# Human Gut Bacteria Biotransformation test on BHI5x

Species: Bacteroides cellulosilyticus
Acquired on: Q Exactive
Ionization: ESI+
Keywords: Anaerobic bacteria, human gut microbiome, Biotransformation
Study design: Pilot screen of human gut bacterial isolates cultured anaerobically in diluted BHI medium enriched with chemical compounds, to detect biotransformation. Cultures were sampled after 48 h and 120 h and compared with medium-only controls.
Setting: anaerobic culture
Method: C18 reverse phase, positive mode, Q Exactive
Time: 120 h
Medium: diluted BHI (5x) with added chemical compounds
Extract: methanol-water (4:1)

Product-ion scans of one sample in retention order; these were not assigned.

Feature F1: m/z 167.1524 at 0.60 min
# m/z	Intensity
84.0810	0.03
84.9599	1.00
102.9704	0.15
120.9809	0.04
125.9864	0.05
143.9970	0.05
167.1545	0.67

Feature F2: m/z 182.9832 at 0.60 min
# m/z	Intensity
56.9428	0.04
72.9375	0.13
90.9478	0.06
97.9689	0.02
113.9639	1.00
131.9744	0.21
141.9588	0.27
159.9695	0.17

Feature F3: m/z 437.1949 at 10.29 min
# m/z	Intensity
106.0501	0.06
145.0613	0.14
187.9236	0.04
286.2188	0.05
303.1229	0.13
304.2289	0.08
437.1942	1.00
